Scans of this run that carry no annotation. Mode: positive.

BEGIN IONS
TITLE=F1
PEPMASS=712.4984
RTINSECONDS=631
137.0597 12
141.0558 22
203.1423 9
249.1493 33
250.1477 9
321.1663 27
397.2945 100
398.2969 32
407.2061 41
561.4136 12
563.3747 8
663.4468 21
664.4501 14
709.4691 9
END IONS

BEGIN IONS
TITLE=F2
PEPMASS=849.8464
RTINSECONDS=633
115.0756 54
117.0907 100
161.1169 59
173.1174 50
175.1315 51
233.1731 67
607.4057 60
651.4291 43
665.4429 82
709.4694 44
723.4855 47
781.5311 45
795.5450 44
849.8464 68
END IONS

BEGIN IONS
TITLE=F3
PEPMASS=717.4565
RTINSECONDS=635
143.1085 9
321.1664 40
322.1720 12
331.2037 11
375.2339 9
402.2671 9
424.2650 11
548.3672 9
549.3648 9
564.3732 9
565.8915 9
607.3986 9
665.4414 13
717.4556 100
END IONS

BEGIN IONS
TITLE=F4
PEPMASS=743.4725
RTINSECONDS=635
101.0747 9
117.0904 10
161.1160 10
321.1689 16
445.2957 11
447.3063 10
477.3021 10
665.4383 12
695.4385 11
696.4510 11
709.4702 12
739.4693 14
741.5232 14
743.4708 100
END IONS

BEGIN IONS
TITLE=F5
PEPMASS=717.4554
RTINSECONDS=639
115.0728 14
174.0713 12
321.1683 32
322.1707 12
389.2416 11
419.2779 12
448.2897 13
461.2077 13
468.2950 14
540.3631 11
563.3741 12
665.4465 12
710.4803 12
717.4566 100
END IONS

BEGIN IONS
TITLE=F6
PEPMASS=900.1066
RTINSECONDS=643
161.1168 61
172.1069 33
173.1175 36
175.1335 33
505.3324 32
519.2399 41
520.2446 100
521.2488 36
606.2828 95
609.2704 35
665.4440 53
723.4803 65
767.5061 40
897.6250 41
END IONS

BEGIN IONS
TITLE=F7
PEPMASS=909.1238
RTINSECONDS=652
117.0908 17
161.1171 10
175.1332 10
520.2469 21
521.2498 20
576.2671 9
606.2856 14
607.2874 27
608.2859 15
887.5573 9
904.5679 100
905.5699 80
906.5710 26
907.5736 12
END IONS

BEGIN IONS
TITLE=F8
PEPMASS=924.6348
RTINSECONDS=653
117.0907 18
542.2326 21
591.2543 30
592.2614 46
593.2656 22
627.2610 16
628.2676 16
677.2902 29
678.3005 32
781.5338 16
920.5606 100
921.5690 69
922.5581 29
924.6417 16
END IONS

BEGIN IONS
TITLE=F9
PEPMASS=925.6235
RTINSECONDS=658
173.1151 63
175.1318 64
179.1164 60
219.1602 62
233.1777 85
542.2236 59
592.2656 87
607.3993 72
628.2656 100
634.4274 65
907.5330 71
921.5638 78
922.5551 58
922.6590 68
END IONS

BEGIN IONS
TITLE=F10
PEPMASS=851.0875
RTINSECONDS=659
117.0910 56
173.1161 40
175.1324 43
447.2918 38
549.3649 31
563.3820 30
607.4059 38
665.4448 33
679.4578 32
709.4701 34
723.4858 38
737.5018 31
767.5126 32
851.0892 100
END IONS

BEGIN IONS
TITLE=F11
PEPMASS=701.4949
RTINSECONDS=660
166.1284 14
251.1907 9
321.1666 14
375.2321 11
389.2644 9
424.2658 10
447.2274 9
505.3415 9
533.3478 10
535.3451 10
612.4018 18
626.9142 10
698.5078 18
701.4985 100
END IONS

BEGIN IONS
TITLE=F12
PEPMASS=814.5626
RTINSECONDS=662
117.0911 57
175.1328 46
505.3332 39
549.3618 53
563.3755 44
607.4092 35
621.4168 76
665.4459 37
679.4586 58
723.4866 45
737.5023 44
782.5270 36
812.5277 37
814.5701 100
END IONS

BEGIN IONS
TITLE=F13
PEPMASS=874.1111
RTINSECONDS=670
103.0759 59
117.0915 100
161.1167 56
175.1334 60
219.1581 56
491.3206 42
549.3535 45
607.4031 63
621.4139 45
723.4825 65
767.5079 68
781.5253 42
825.5499 42
871.5973 45
END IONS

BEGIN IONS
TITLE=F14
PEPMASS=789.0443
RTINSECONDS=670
115.0765 60
117.0922 75
173.1159 63
175.1328 61
233.1756 68
505.3336 82
563.3755 100
607.4040 74
621.4221 89
665.4467 85
679.4582 69
723.4910 82
781.5266 79
789.0439 83
END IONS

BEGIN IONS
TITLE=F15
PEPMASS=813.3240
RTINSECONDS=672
117.0924 83
173.1171 63
482.3113 60
505.3384 79
549.3604 56
563.3772 57
607.4053 100
621.4191 87
665.4430 62
679.4626 100
723.4839 98
737.5051 95
767.5072 66
781.5280 63
END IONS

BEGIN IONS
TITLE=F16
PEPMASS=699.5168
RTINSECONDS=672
186.1228 2
219.1578 3
266.1785 2
291.1520 2
295.2581 2
296.2710 3
361.2699 2
416.2691 2
447.2717 42
448.2767 17
530.4565 2
563.3710 3
697.5289 2
699.5182 100
END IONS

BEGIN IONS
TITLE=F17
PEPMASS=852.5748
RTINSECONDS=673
117.0907 15
233.1741 16
549.3596 15
563.3767 16
607.4033 22
621.4164 16
839.5710 18
849.5980 17
849.8436 14
850.0969 20
850.3464 20
850.5974 14
850.8337 22
852.5772 100
END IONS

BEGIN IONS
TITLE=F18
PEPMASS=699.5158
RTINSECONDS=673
186.1231 3
205.1457 2
296.2658 2
433.2725 2
447.2715 57
447.3340 4
448.2737 8
449.2748 4
550.3534 2
562.8698 3
621.4054 2
665.4373 2
697.4959 2
699.5173 100
END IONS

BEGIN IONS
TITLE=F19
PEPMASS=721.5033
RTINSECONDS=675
161.1169 9
439.1988 10
440.2046 9
495.2638 53
496.2640 8
551.3267 11
552.3351 8
607.3901 11
621.4139 13
663.4505 53
664.4513 29
685.4335 100
686.4330 9
721.5038 53
END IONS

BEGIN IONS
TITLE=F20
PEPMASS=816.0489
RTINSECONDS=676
117.0898 25
175.1335 17
389.2512 16
505.3337 16
563.3738 30
607.4008 16
621.4166 22
665.4396 18
679.4547 32
723.4828 19
781.5249 17
813.3197 21
814.3179 34
816.0529 100
END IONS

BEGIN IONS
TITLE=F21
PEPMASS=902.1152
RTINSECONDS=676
117.0901 40
173.1169 39
175.1328 50
520.2460 83
549.3610 54
606.2849 100
607.2746 39
651.4261 41
666.4583 47
825.5516 49
898.6177 55
899.6028 42
899.8637 45
900.1179 59
END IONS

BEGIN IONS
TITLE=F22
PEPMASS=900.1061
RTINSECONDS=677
103.0744 44
117.0920 57
175.1329 60
179.1150 51
233.1707 100
433.2752 46
489.3221 45
535.3518 46
549.3591 43
555.3591 49
563.3696 47
606.2808 95
607.4006 47
709.4678 65
END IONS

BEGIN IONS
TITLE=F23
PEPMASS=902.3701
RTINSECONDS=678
117.0899 67
161.1151 55
173.1164 60
520.2424 100
562.3655 54
563.3779 55
606.2836 61
607.2816 57
607.3997 55
613.4062 66
898.6166 57
899.6105 77
899.8592 60
900.1156 83
END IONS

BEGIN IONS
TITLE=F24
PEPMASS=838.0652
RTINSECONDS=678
117.0908 63
179.1156 65
447.2976 53
491.3219 52
505.3325 62
549.3625 65
563.3738 60
607.4011 54
621.4124 55
665.4425 98
679.4584 72
723.4835 100
781.5255 55
838.0713 95
END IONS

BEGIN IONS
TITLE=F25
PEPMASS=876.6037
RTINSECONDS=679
117.0924 48
173.1207 41
447.2948 42
491.3163 37
549.3599 50
569.3748 40
607.4005 48
621.4206 51
665.4456 51
679.4587 37
723.4878 88
767.5153 55
781.5250 45
876.6066 100
END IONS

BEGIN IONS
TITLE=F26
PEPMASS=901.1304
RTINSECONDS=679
115.0754 83
117.0915 71
147.1014 59
161.1158 65
175.1318 65
201.1291 54
233.1734 51
549.3598 72
606.2833 88
651.4269 60
767.5175 79
898.6361 63
899.3469 53
899.6042 100
END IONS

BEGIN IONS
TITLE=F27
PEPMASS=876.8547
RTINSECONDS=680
115.0752 38
161.1157 35
433.2796 37
447.2911 41
549.3640 53
607.3967 66
665.4426 57
709.4674 39
723.4869 50
767.5078 36
781.5217 48
874.5962 36
875.1049 42
876.8550 100
END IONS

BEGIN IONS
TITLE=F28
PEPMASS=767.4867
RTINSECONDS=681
219.1616 10
301.6994 9
389.2509 12
465.2615 19
505.3354 11
547.3500 11
563.3710 13
584.3795 10
607.3958 10
665.4435 8
764.7737 8
765.0077 14
765.5314 12
767.4850 100
END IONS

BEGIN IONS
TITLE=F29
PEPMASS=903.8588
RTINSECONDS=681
157.1026 80
173.1206 51
175.1345 68
219.1603 77
520.2458 100
606.2808 59
665.4401 46
825.5575 53
863.3514 46
886.5583 66
900.1062 61
900.6140 51
901.8829 50
902.1154 46
END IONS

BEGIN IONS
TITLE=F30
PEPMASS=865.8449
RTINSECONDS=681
117.0904 20
175.1320 20
563.3683 29
665.4399 24
723.4819 21
767.5134 20
852.3290 24
862.3430 34
863.0807 47
863.3311 67
863.5859 100
863.8320 60
864.0866 21
864.3342 29
END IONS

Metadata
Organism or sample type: Cyanobacteria
Acquired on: maXis
Study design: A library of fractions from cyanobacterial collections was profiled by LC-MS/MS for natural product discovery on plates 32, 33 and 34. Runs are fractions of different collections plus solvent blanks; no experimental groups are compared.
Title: Cyanobacteria Plate 32 33 34
Keywords: cyanobacterial extracts
Repository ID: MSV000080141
